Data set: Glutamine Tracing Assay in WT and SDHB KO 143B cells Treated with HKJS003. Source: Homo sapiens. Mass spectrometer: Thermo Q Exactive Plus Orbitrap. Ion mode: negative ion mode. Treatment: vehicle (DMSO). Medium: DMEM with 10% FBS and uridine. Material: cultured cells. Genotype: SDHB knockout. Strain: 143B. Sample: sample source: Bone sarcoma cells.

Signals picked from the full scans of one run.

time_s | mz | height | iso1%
630 | 142.050 | 8.6e4 | -
630 | 136.961 | 8.6e4 | -
630 | 164.115 | 7.5e4 | -
631 | 648.134 | 6.9e4 | -
632 | 158.035 | 1.2e5 | -
632 | 170.046 | 9.7e4 | -
632 | 217.073 | 7.5e4 | -
632 | 126.019 | 7.2e4 | -
632 | 197.082 | 6.6e4 | -
632 | 222.078 | 6.4e4 | 15
632 | 350.861 | 6.3e4 | -
632 | 231.088 | 6.2e4 | -
632 | 112.998 | 5.7e4 | -
633 | 195.905 | 4.5e5 | -
633 | 94.003 | 2.2e5 | -
633 | 117.020 | 1.7e5 | -
633 | 140.045 | 1.7e5 | -
633 | 115.014 | 1.6e5 | -
633 | 98.035 | 1.5e5 | -
633 | 159.030 | 1.5e5 | -
633 | 147.030 | 1.4e5 | -
633 | 142.040 | 1.2e5 | -
633 | 104.024 | 1.2e5 | -
633 | 177.041 | 1.1e5 | -
633 | 176.057 | 1.1e5 | -
633 | 176.082 | 1.1e5 | -
633 | 136.948 | 9.6e4 | -
633 | 137.046 | 9.4e4 | -
633 | 143.035 | 9.4e4 | -
633 | 172.051 | 9.3e4 | -
633 | 148.062 | 9.0e4 | -
633 | 115.029 | 8.8e4 | -
633 | 149.054 | 8.8e4 | -
633 | 117.045 | 8.1e4 | -
633 | 180.077 | 8.0e4 | -
633 | 149.035 | 7.9e4 | -
633 | 162.030 | 7.5e4 | -
633 | 79.029 | 7.5e4 | -
633 | 192.077 | 7.4e4 | -
633 | 97.003 | 7.3e4 | -
633 | 218.068 | 7.2e4 | -
633 | 140.034 | 7.0e4 | -
633 | 167.057 | 6.8e4 | -
633 | 187.073 | 6.7e4 | -
633 | 164.065 | 6.5e4 | -
633 | 220.084 | 6.2e4 | -
633 | 93.000 | 6.1e4 | -
633 | 136.039 | 6.1e4 | -
633 | 130.050 | 6.1e4 | -
633 | 147.055 | 5.9e4 | -
633 | 117.074 | 5.9e4 | -
633 | 144.019 | 5.5e4 | -
634 | 649.132 | 6.2e4 | 53
635 | 338.067 | 1.2e5 | -
635 | 159.102 | 7.9e4 | -
635 | 169.086 | 5.9e4 | -
635 | 101.034 | 5.5e4 | -
635 | 196.928 | 5.5e4 | -
636 | 216.853 | 1.7e5 | -
636 | 294.831 | 1.2e5 | -
638 | 236.023 | 3.1e5 | 15
638 | 192.911 | 1.5e5 | -
638 | 196.902 | 1.0e5 | -
638 | 273.883 | 9.3e4 | -
638 | 272.884 | 3.8e5 | -
638 | 240.037 | 5.9e4 | -
639 | 234.872 | 5.3e4 | -
641 | 166.974 | 3.8e5 | -
641 | 266.900 | 3.4e5 | -
642 | 88.987 | 1.4e5 | -
644 | 244.952 | 7.9e4 | -
644 | 123.030 | 6.1e4 | -
644 | 186.157 | 5.7e4 | -
644 | 275.089 | 1.5e5 | 9
644 | 588.076 | 6.4e4 | 57
645 | 140.071 | 5.3e4 | -
645 | 633.128 | 5.5e4 | 60
646 | 133.065 | 8.5e4 | -
646 | 190.062 | 5.6e4 | -
647 | 307.577 | 2.7e5 | -
647 | 614.157 | 2.6e5 | -
647 | 679.094 | 1.1e5 | 66
647 | 639.142 | 7.4e4 | 40
648 | 261.073 | 3.1e5 | 13
648 | 615.154 | 2.7e5 | -
648 | 305.069 | 2.2e5 | 40
648 | 310.085 | 1.3e5 | -
648 | 308.576 | 1.1e5 | 36
648 | 638.144 | 6.9e4 | -
648 | 129.031 | 6.8e4 | -
648 | 336.535 | 6.1e4 | 41
648 | 306.574 | 6.0e4 | -
648 | 112.998 | 5.3e4 | -
648 | 273.002 | 1.8e5 | -
648 | 668.064 | 1.4e5 | -
648 | 669.061 | 1.3e5 | 38
649 | 673.080 | 2.8e5 | -
649 | 229.046 | 2.6e5 | -
649 | 620.171 | 2.6e5 | -
649 | 674.078 | 2.4e5 | 53
649 | 672.083 | 1.8e5 | -
649 | 667.065 | 1.3e5 | -
649 | 404.044 | 1.0e5 | -
649 | 409.061 | 8.5e4 | -
649 | 714.131 | 7.2e4 | -
649 | 251.070 | 6.8e4 | -
649 | 715.128 | 6.7e4 | -
649 | 677.099 | 5.8e4 | -
650 | 308.076 | 2.7e5 | -
650 | 310.584 | 1.4e5 | 48
650 | 678.097 | 1.2e5 | -
650 | 252.068 | 6.2e4 | -
651 | 138.970 | 1.6e5 | -
651 | 98.966 | 1.3e5 | -
651 | 254.904 | 1.1e5 | -
651 | 374.943 | 7.9e4 | 15
651 | 248.054 | 5.7e4 | -
651 | 345.025 | 1.4e5 | -
651 | 372.927 | 6.3e4 | 15
652 | 174.937 | 4.2e5 | -
652 | 194.936 | 3.2e5 | -
652 | 370.969 | 1.6e5 | -
652 | 96.955 | 9.2e4 | -
652 | 216.981 | 8.5e4 | -
652 | 252.915 | 8.0e4 | -
652 | 142.040 | 6.8e4 | -
652 | 115.003 | 6.0e4 | -
652 | 93.000 | 5.9e4 | -
652 | 111.044 | 5.9e4 | -
653 | 372.985 | 2.2e5 | -
653 | 282.953 | 8.4e4 | -
654 | 94.003 | 2.6e5 | -
654 | 76.003 | 2.3e5 | -
654 | 117.020 | 2.2e5 | -
654 | 115.014 | 1.7e5 | -
654 | 104.024 | 1.3e5 | -
654 | 176.057 | 1.1e5 | -
654 | 203.057 | 8.3e4 | -
654 | 84.019 | 8.1e4 | -
654 | 219.088 | 7.2e4 | -
654 | 182.046 | 7.1e4 | -
654 | 172.051 | 6.9e4 | -
654 | 101.034 | 6.4e4 | -
654 | 87.019 | 6.3e4 | -
654 | 126.019 | 6.1e4 | -
654 | 296.820 | 5.4e4 | -
655 | 251.962 | 2.7e5 | -
655 | 402.995 | 2.6e5 | -
655 | 196.923 | 2.6e5 | -
655 | 97.958 | 1.1e5 | -
655 | 550.937 | 1.1e5 | -
655 | 197.885 | 9.7e4 | -
655 | 170.046 | 8.8e4 | -
655 | 259.840 | 4.3e5 | -
657 | 216.909 | 3.6e5 | -
657 | 118.941 | 2.4e5 | -
657 | 602.911 | 1.1e5 | -
657 | 260.840 | 7.7e4 | -
657 | 293.001 | 6.3e4 | -
657 | 288.987 | 5.5e4 | -
657 | 252.463 | 6.5e4 | -
658 | 216.919 | 1.3e5 | -
658 | 195.023 | 9.4e4 | -
658 | 191.009 | 9.0e4 | -
658 | 297.000 | 7.1e4 | -
658 | 140.071 | 6.2e4 | -
658 | 356.909 | 5.4e4 | -
658 | 293.998 | 5.4e4 | -
658 | 357.913 | 1.5e5 | 28
660 | 353.899 | 1.8e5 | 29
660 | 197.039 | 1.4e5 | -
660 | 290.945 | 9.2e4 | -
660 | 290.968 | 7.7e4 | -
660 | 90.970 | 6.6e4 | -
660 | 298.011 | 5.7e4 | -
660 | 125.023 | 5.6e4 | -
660 | 101.018 | 5.6e4 | -
661 | 184.954 | 1.8e5 | -
661 | 86.032 | 1.2e5 | -
661 | 186.961 | 1.2e5 | -
661 | 187.964 | 1.1e5 | -
661 | 294.959 | 8.3e4 | -
662 | 178.025 | 4.8e5 | -
662 | 132.028 | 4.1e5 | -
662 | 112.011 | 3.1e5 | -
662 | 294.994 | 2.0e5 | -
662 | 74.992 | 1.2e5 | -
662 | 372.971 | 8.4e4 | -
662 | 149.035 | 6.3e4 | -
662 | 155.070 | 6.2e4 | -
662 | 152.059 | 5.9e4 | -
664 | 113.014 | 4.4e5 | -
664 | 87.035 | 1.8e5 | -
664 | 451.973 | 7.8e4 | -
664 | 90.018 | 7.7e4 | -
665 | 197.037 | 1.6e5 | -
665 | 133.065 | 5.6e4 | -
667 | 155.045 | 9.5e4 | -
667 | 224.094 | 9.0e4 | -
667 | 207.088 | 7.6e4 | -
